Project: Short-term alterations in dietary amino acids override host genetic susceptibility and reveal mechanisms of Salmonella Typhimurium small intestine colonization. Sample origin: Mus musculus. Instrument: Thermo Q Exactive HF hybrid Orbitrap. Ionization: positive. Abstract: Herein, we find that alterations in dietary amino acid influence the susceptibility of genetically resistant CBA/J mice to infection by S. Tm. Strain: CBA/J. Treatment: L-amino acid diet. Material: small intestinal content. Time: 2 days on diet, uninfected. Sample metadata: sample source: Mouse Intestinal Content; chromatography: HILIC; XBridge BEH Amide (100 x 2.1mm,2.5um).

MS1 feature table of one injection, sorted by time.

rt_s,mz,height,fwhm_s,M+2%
87,74.096,3.1e6,8,-
87,252.188,1.0e6,4,-
87,411.191,4.7e5,5,-
87,273.167,4.1e5,3,-
87,198.149,1.3e6,4,-
87,278.136,5.3e5,4,-
88,348.326,1.6e6,4,-
88,303.170,7.5e5,4,-
88,702.213,3.3e5,6,-
88,362.305,2.7e6,4,-
88,301.212,2.2e6,4,-
88,134.060,1.2e6,4,-
88,365.032,3.5e5,4,-
88,312.238,3.4e5,3,-
88,328.321,7.0e5,4,-
88,300.192,5.5e5,5,-
88,436.036,5.0e5,4,-
89,295.211,6.0e5,4,-
89,280.048,4.8e5,4,-
89,214.253,1.3e6,3,-
89,184.133,5.1e5,4,-
89,496.362,4.5e5,6,-
89,230.248,3.5e5,4,-
90,217.180,5.7e5,6,-
90,394.226,4.0e5,5,-
90,466.352,3.4e5,7,-
90,333.144,8.1e5,4,-
90,546.309,1.5e6,5,-
90,181.026,5.9e5,3,-
90,269.009,4.5e5,2,-
90,583.255,4.3e5,7,-
91,237.169,1.6e6,3,-
91,193.143,1.2e6,3,-
91,287.196,6.0e5,5,-
91,289.118,6.8e5,3,-
91,544.294,6.3e5,4,-
92,599.286,8.3e5,6,-
92,189.148,7.0e5,1,-
92,242.138,6.7e5,7,-
92,300.290,3.2e5,4,-
92,612.410,9.4e5,4,-
92,642.421,7.4e5,4,-
92,436.378,5.8e5,3,-
92,640.405,5.2e5,4,-
92,124.112,3.9e5,3,-
92,309.206,3.3e5,6,-
92,100.076,1.6e6,1,-
92,142.123,6.5e5,4,-
92,336.289,6.3e5,4,-
92,426.321,5.6e5,4,-
92,272.258,4.4e5,4,-
92,135.117,3.9e5,3,-
92,388.178,3.3e5,2,-
92,210.170,3.0e5,3,-
92,548.325,2.7e6,4,-
92,522.355,2.2e6,4,-
92,482.347,1.2e6,4,-
92,430.316,1.1e6,4,-
92,562.340,1.1e6,3,-
92,292.263,1.1e6,3,-
92,605.333,9.9e5,3,-
92,378.300,7.8e5,3,-
92,494.347,7.0e5,3,-
92,485.367,6.6e5,3,-
92,320.258,6.2e5,4,-
92,165.091,5.7e5,4,-
92,607.349,5.7e5,4,-
92,459.128,5.6e5,3,-
92,385.346,5.2e5,4,-
92,579.389,5.1e5,2,-
92,85.029,4.9e5,2,-
92,626.426,4.8e5,4,-
92,489.139,4.3e5,2,-
92,557.361,4.3e5,4,-
92,450.357,4.1e5,3,-
92,330.336,4.0e5,3,-
92,153.127,3.9e5,4,-
92,401.341,3.9e5,4,-
92,281.196,3.8e5,3,-
92,429.372,3.6e5,4,-
92,362.253,3.6e5,3,-
92,426.194,3.5e5,4,-
92,571.341,3.2e5,4,-
92,605.404,3.1e5,3,-
92,103.956,3.1e5,2,-
92,601.266,3.0e5,2,-
92,540.335,3.0e5,4,-
93,86.823,3.1e6,4,-
93,520.339,2.7e6,5,-
93,170.117,2.7e6,4,-
93,480.277,2.0e6,4,9
93,306.242,1.8e6,3,-
93,456.331,1.7e6,4,-
93,86.824,1.7e6,3,-
93,598.432,1.4e6,4,-
93,345.664,1.0e6,4,-
93,146.980,1.0e6,3,-
93,498.378,1.0e6,3,-
93,348.943,9.9e5,4,-
93,517.311,9.0e5,4,-
93,386.326,8.0e5,3,-
93,364.320,7.4e5,4,-
93,344.280,6.3e5,4,-
93,458.347,6.2e5,3,-
93,494.324,5.8e5,4,-
93,87.074,5.8e5,4,-
93,209.138,5.6e5,4,-
93,428.210,5.2e5,3,-
93,412.305,5.2e5,4,-
93,350.268,5.1e5,3,-
93,374.362,5.0e5,3,-
93,356.315,4.6e5,2,-
93,91.054,4.6e5,6,-
93,348.950,4.5e5,3,-
93,315.133,3.9e5,4,-
93,343.295,3.8e5,2,-
93,416.228,3.7e5,3,-
93,228.087,3.7e5,2,-
93,572.343,3.6e5,4,-
93,107.085,3.6e5,4,-
93,470.384,3.6e5,3,-
93,468.308,3.5e5,4,-
93,87.075,3.2e5,4,-
93,348.297,2.6e6,1,-
93,144.982,2.2e6,3,-
93,342.300,1.1e6,3,-
93,346.292,9.9e5,4,-
93,534.345,8.7e5,4,-
93,466.316,7.6e5,4,-
93,375.329,6.8e5,3,-
93,116.070,6.4e5,8,-
93,382.259,6.2e5,4,-
93,285.206,6.0e5,4,-
93,111.091,5.7e5,3,-
93,348.314,5.4e5,4,-
93,640.441,5.4e5,4,-
93,581.285,5.3e5,3,-
93,530.314,5.1e5,4,-
93,345.657,4.8e5,4,-
93,383.330,3.8e5,3,-
93,151.075,3.5e5,4,-
93,125.096,3.5e5,3,-
93,270.191,3.4e5,3,-
93,450.285,3.4e5,3,-
93,414.321,3.1e5,2,-
93,580.277,3.1e5,4,-
93,593.333,3.3e6,5,-
93,591.317,2.0e6,4,-
93,171.138,2.0e6,3,-
93,484.363,1.6e6,4,-
93,534.309,1.6e6,4,-
93,189.148,1.5e6,3,-
93,524.371,1.5e6,4,-
93,188.128,1.2e6,4,-
93,648.374,9.9e5,3,-
93,585.270,9.6e5,4,-
93,410.290,8.1e5,3,-
93,614.317,8.1e5,3,-
93,544.339,8.0e5,5,-
93,223.154,7.2e5,4,-
93,562.304,7.1e5,3,-
93,579.378,6.1e5,4,-
93,614.426,5.8e5,4,-
93,428.300,5.4e5,4,-
93,569.343,5.1e5,2,-
93,156.102,5.0e5,4,-
93,480.332,4.8e5,3,-
93,611.343,4.7e5,3,-
93,628.405,4.7e5,3,-
93,538.319,4.2e5,4,-
93,468.368,3.6e5,3,-
93,701.340,3.6e5,4,-
93,656.436,3.5e5,4,-
93,354.173,3.2e5,3,-
94,100.076,3.2e6,1,-
94,499.291,2.8e6,4,-
94,529.294,9.2e5,4,-
94,114.091,7.9e5,4,-
94,482.323,5.0e5,4,-
94,162.076,4.4e5,3,-
94,600.289,3.4e5,6,-
94,518.314,3.2e5,3,-
94,466.197,3.2e5,4,-
94,406.331,3.2e5,5,-
94,521.343,9.0e5,4,-
94,536.325,6.8e5,3,-
94,85.029,3.8e5,2,-
94,344.315,3.6e5,4,-
94,643.424,3.3e5,4,-
94,463.305,3.1e5,4,-
94,514.302,9.4e5,4,-
94,568.339,6.8e5,4,-
94,535.312,4.0e5,3,-
94,522.325,3.0e5,6,-
94,700.337,8.5e5,4,-
94,155.154,4.1e5,3,-
95,530.297,4.2e5,3,-
95,587.372,4.2e5,4,-
95,613.413,3.5e5,4,-
95,513.299,2.9e6,5,-
